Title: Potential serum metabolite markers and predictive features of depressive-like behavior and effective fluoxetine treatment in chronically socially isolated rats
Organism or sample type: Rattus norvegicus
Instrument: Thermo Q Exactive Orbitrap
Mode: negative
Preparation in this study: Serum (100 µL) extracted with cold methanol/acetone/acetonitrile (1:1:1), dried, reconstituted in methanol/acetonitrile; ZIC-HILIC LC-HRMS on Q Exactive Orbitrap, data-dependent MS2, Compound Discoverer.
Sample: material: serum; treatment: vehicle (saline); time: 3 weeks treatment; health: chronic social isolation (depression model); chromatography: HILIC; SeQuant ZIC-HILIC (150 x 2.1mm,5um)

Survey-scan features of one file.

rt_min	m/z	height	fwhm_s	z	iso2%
2.49	108.047	2.0e5	13	-	-
2.49	169.019	1.6e5	13	-	-
2.49	116.052	1.5e5	20	-	-
2.49	202.073	1.4e5	13	-	-
2.49	363.076	1.4e5	13	-	-
2.49	249.008	1.0e5	20	-	-
2.49	259.130	1.0e5	13	-	-
2.49	190.966	7.2e4	10	-	-
2.49	258.008	5.7e4	17	-	-
2.49	261.007	1.6e4	23	-	-
2.49	200.057	1.5e4	13	-	-
2.54	146.047	5.4e5	13	-	-
2.54	253.018	4.4e5	13	-	-
2.54	89.002	1.8e5	23	-	-
2.54	223.058	7.8e4	13	-	-
2.54	220.065	7.6e4	20	-	-
2.54	200.094	4.9e4	10	-	-
2.54	698.451	4.7e4	13	-	-
2.54	234.081	4.5e4	13	-	-
2.54	275.023	4.2e4	13	-	-
2.54	493.245	4.1e4	20	-	-
2.54	179.039	4.0e4	20	-	-
2.54	223.065	2.2e4	29	-	-
2.60	635.453	4.7e5	16	1	12
2.60	102.021	2.5e5	26	-	-
2.60	670.418	1.9e5	13	1	-
2.60	229.018	1.7e5	13	-	-
2.60	218.013	1.6e5	13	-	-
2.60	633.437	1.6e5	10	-	-
2.60	210.024	1.3e5	10	-	-
2.60	496.274	9.7e4	17	1	-
2.60	356.154	7.6e4	13	-	-
2.60	135.896	2.8e4	30	-	-
2.60	126.021	1.8e4	20	-	-
2.65	119.036	3.5e5	10	-	-
2.65	315.083	2.6e5	10	-	-
2.65	265.041	2.5e5	10	-	-
2.65	134.896	2.5e5	33	-	-
2.65	179.003	1.5e5	16	-	-
2.65	204.088	1.3e5	16	-	-
2.65	111.021	1.1e5	13	-	-
2.65	155.875	8.6e4	42	-	-
2.65	345.101	6.4e4	13	-	-
2.65	645.396	5.2e4	13	-	-
2.65	395.008	4.0e4	13	-	-
2.65	153.057	3.5e4	20	-	-
2.65	99.927	3.1e4	58	-	-
2.65	144.961	2.2e4	20	-	-
2.71	642.386	4.3e5	16	1	-
2.71	605.406	3.5e5	16	1	-
2.71	785.380	2.5e5	13	-	-
2.71	165.023	2.1e5	10	-	-
2.71	836.463	1.1e5	13	-	-
2.71	125.026	6.4e4	16	-	-
2.71	184.062	6.3e4	23	-	-
2.71	160.008	5.2e4	13	-	-
2.71	389.218	4.4e4	16	-	-
2.71	326.083	4.0e4	13	-	-
2.71	118.006	2.1e4	16	-	-
2.76	615.368	5.7e5	13	1	31
2.76	577.375	5.0e5	16	1	-
2.76	189.058	4.3e5	10	-	-
2.76	64.379	4.0e5	10	-	-
2.76	446.122	3.0e5	13	1	31
2.76	145.063	2.6e5	16	-	-
2.76	102.057	2.3e5	10	-	-
2.76	177.041	2.3e5	16	-	-
2.76	203.998	1.6e5	16	-	-
2.76	145.052	1.5e5	20	-	-
2.76	242.013	1.5e5	13	-	-
2.76	436.093	1.4e5	13	-	-
2.76	203.057	1.2e5	26	-	-
2.76	105.020	1.2e5	23	-	-
2.76	271.130	8.9e4	10	-	-
2.76	490.148	8.8e4	13	-	-
2.76	198.078	8.5e4	16	-	-
2.76	64.490	8.2e4	13	-	-
2.76	159.031	8.1e4	13	-	-
2.76	143.055	6.2e4	20	-	-
2.76	321.010	4.5e4	13	-	-
2.76	303.018	3.0e4	23	-	-
2.76	275.114	2.5e4	16	-	-
2.82	137.037	5.1e5	10	-	-
2.82	243.064	4.8e5	13	-	-
2.82	252.088	3.3e5	13	-	-
2.82	398.101	2.0e5	16	1	-
2.82	262.003	1.8e5	16	-	-
2.82	234.062	1.8e5	16	-	-
2.82	392.048	1.6e5	13	-	-
2.82	174.078	1.6e5	20	-	-
2.82	202.073	1.5e5	13	-	-
2.82	201.023	1.3e5	23	-	-
2.82	133.016	1.0e5	23	-	-
2.82	614.355	1.0e5	13	-	-
2.82	72.993	9.8e4	42	-	-
2.82	131.036	9.3e4	23	-	-
2.82	168.068	7.5e4	16	-	-
2.82	147.067	5.8e4	42	-	-
2.82	188.987	5.2e4	49	-	-
2.82	209.049	4.8e4	16	-	-
